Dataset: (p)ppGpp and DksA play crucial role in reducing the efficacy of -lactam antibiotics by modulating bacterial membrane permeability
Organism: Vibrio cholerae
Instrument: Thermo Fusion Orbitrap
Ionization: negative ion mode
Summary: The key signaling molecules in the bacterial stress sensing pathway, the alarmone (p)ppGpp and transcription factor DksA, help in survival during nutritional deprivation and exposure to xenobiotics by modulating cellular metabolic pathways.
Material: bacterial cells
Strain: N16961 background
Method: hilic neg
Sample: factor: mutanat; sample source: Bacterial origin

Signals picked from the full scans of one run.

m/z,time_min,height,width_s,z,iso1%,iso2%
490.8569,7.17,2.3e5,9,-,-,-
646.8759,7.17,2.2e5,7,-,-,-
534.8834,7.17,1.5e5,7,-,-,-
688.8099,7.17,1.4e5,7,-,-,-
590.8325,7.17,1.1e5,7,-,-,-
438.9047,7.17,9.4e4,7,-,-,-
648.8555,7.17,8.8e4,7,-,-,-
158.9699,7.17,8.8e4,14,-,-,-
452.9013,7.17,8.7e4,7,-,-,-
134.9433,7.17,6.5e4,18,-,-,-
336.9715,7.20,7.5e5,5,1,7,11
434.9474,7.20,3.9e5,7,-,-,-
157.0848,7.20,1.8e5,7,-,-,-
322.9550,7.20,1.2e5,5,-,-,-
238.9938,7.23,8.2e5,7,-,-,-
294.9609,7.23,2.7e5,5,-,-,-
224.9785,7.23,1.0e5,7,-,-,-
320.9971,7.26,1.1e6,7,-,-,-
360.9897,7.26,3.3e5,5,1,8,-
442.9928,7.26,1.8e5,7,1,15,-
388.9846,7.26,1.1e5,7,-,-,-
426.9615,7.26,1.1e5,5,-,-,-
119.0168,7.26,8.2e4,10,-,-,-
179.0380,7.26,7.8e4,9,-,-,-
246.9813,7.29,1.9e5,21,-,-,-
116.9723,7.32,3.8e5,24,-,-,-
181.0093,7.32,3.8e5,9,1,5,-
112.9855,7.35,2.0e5,17,-,-,-
280.9788,7.35,1.5e5,16,-,-,-
141.0325,7.35,9.5e4,17,-,-,-
586.9744,7.35,7.8e4,12,-,-,-
331.0001,7.37,2.9e5,16,1,8,-
141.0361,7.37,2.7e5,12,-,-,-
140.9958,7.37,2.2e5,10,-,-,-
248.9970,7.37,1.9e5,17,-,-,-
328.9844,7.37,1.8e5,19,-,-,-
141.0010,7.37,1.5e5,16,-,-,-
709.9790,7.37,1.4e5,12,-,-,-
444.9849,7.37,1.2e5,12,1,12,32
778.9926,7.37,1.2e5,14,-,-,-
